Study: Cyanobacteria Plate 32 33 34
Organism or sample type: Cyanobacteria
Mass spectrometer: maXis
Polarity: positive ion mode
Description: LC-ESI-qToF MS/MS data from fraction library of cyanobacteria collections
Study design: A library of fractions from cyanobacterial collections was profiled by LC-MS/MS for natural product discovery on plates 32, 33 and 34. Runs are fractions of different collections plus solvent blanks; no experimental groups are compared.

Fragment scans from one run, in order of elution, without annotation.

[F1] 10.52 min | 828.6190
[121.0648,10],[209.1190,10],[211.1334,10],[213.1503,10],[233.1890,19],[277.2161,13],[307.2628,60],[308.2656,19],[703.4380,31],[828.6171,100]

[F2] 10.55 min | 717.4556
[141.0556,4],[163.0356,5],[321.1678,50],[322.1716,13],[419.2774,11],[420.2798,5],[461.2146,15],[462.2148,5],[479.2238,4],[717.4556,100]

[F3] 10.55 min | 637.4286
[157.0994,5],[163.0357,6],[349.1609,9],[419.2785,11],[605.4016,39],[606.4050,25],[634.4170,5],[634.4863,5],[635.4557,13],[637.4300,100]

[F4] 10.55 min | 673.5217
[254.0996,5],[284.2049,3],[338.3411,13],[440.3818,3],[447.2722,9],[448.2715,5],[449.2673,5],[670.5755,5],[671.4844,22],[673.5238,100]

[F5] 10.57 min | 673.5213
[254.0940,5],[338.3401,15],[391.1429,5],[439.3776,7],[447.2736,4],[448.2798,11],[670.5873,5],[671.4870,10],[671.5989,4],[673.5207,100]

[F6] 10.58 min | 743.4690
[141.0560,6],[219.1641,7],[237.1591,6],[321.1668,41],[322.1712,10],[445.2918,14],[447.2650,8],[461.2104,12],[660.4420,6],[743.4682,100]

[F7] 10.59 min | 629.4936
[109.1038,5],[117.0659,5],[295.1523,8],[357.2044,5],[403.2448,33],[404.2477,9],[405.2540,8],[609.4944,8],[627.4569,59],[629.4949,100]

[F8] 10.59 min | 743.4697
[117.0947,8],[169.0462,9],[321.1653,32],[321.2266,10],[322.1685,10],[461.2144,17],[518.8509,9],[741.5041,10],[741.5771,9],[743.4690,100]

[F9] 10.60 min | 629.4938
[216.1443,3],[327.1790,5],[389.2540,5],[397.2916,5],[403.2417,10],[627.4567,33],[629.4949,100]

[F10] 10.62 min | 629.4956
[109.1029,3],[181.1268,4],[191.1787,3],[355.2121,3],[397.2960,3],[403.2382,3],[425.3834,3],[627.4554,9],[627.5156,5],[629.4959,100]

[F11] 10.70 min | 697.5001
[141.0547,15],[147.1187,8],[370.2606,10],[395.2745,12],[447.2735,34],[448.2715,13],[576.8854,8],[695.4451,12],[695.5541,11],[697.4990,100]

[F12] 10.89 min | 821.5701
[115.0727,11],[117.0883,13],[175.1323,10],[199.1293,11],[379.2407,13],[447.2939,11],[665.4400,17],[767.5105,14],[817.5696,13],[819.5342,100]

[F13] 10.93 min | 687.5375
[283.2102,5],[369.2649,9],[401.2593,8],[447.2701,8],[453.3872,5],[684.4960,10],[685.3229,5],[685.4397,12],[685.4995,13],[687.5374,100]

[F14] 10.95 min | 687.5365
[393.2696,6],[447.2696,7],[459.2777,5],[550.4844,11],[669.4676,8],[670.4823,8],[685.4803,12],[685.5001,10],[685.5586,5],[687.5374,100]

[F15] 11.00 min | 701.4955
[117.0916,11],[173.1190,7],[253.2172,7],[321.1641,16],[337.2429,7],[383.3102,6],[405.2954,7],[698.4755,9],[699.5167,9],[701.4943,100]

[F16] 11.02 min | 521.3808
[172.0214,4],[270.3145,9],[519.4626,5],[521.3807,100]

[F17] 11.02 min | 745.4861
[117.0911,7],[137.1335,7],[217.1446,10],[349.1981,35],[350.1995,8],[489.2465,20],[741.5292,11],[743.5125,8],[743.6003,10],[745.4883,100]

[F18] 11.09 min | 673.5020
[173.1349,8],[447.2026,4],[447.2734,65],[448.2728,27],[449.2809,6],[453.3989,4],[670.4738,4],[671.4967,9],[673.5035,100]

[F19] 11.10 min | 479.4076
[479.4067,100]

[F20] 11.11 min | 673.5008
[141.0572,5],[447.2737,29],[448.2754,15],[449.2817,6],[671.5141,10],[673.4990,100]

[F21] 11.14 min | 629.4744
[341.2718,5],[403.2461,57],[404.2487,17],[405.2484,10],[583.4449,5],[627.4717,12],[629.4739,100]

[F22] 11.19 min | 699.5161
[254.1045,5],[369.2563,6],[447.2724,35],[448.2792,13],[607.3949,7],[679.4589,8],[696.4767,5],[696.5427,8],[697.5110,7],[699.5183,100]

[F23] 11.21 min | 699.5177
[447.2726,61],[448.2744,14],[699.5172,100]

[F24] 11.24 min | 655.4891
[403.2452,57],[404.2481,13],[634.4366,3],[653.4135,3],[653.5160,4],[655.4894,100]

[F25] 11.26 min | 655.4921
[403.2461,84],[404.2490,16],[405.2491,4],[655.4913,100]

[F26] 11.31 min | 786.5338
[124.0874,100],[125.0820,7],[460.8098,7],[505.3331,5],[549.3565,5],[607.4055,7],[679.4664,6],[771.5248,6],[783.5415,6],[784.5790,10]

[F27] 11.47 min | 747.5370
[117.0939,4],[161.1194,4],[256.2372,7],[514.3608,4],[549.3501,5],[743.5811,7],[744.5744,4],[745.5186,4],[745.5740,7],[747.5378,100]

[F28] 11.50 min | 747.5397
[161.1220,3],[255.2324,4],[256.2324,3],[511.3300,3],[723.4860,4],[743.5889,3],[744.5468,3],[745.5189,3],[745.5781,3],[747.5378,100]

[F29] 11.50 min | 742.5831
[147.0998,6],[165.0921,7],[233.1887,9],[255.2323,100],[256.2381,22],[277.2139,7],[505.3374,7],[518.3451,8],[739.5084,6],[742.5839,64]

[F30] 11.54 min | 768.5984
[121.0654,6],[233.1857,5],[234.1916,7],[277.2149,11],[281.2477,100],[282.2514,21],[584.3913,6],[607.3912,7],[665.4459,6],[768.6030,53]
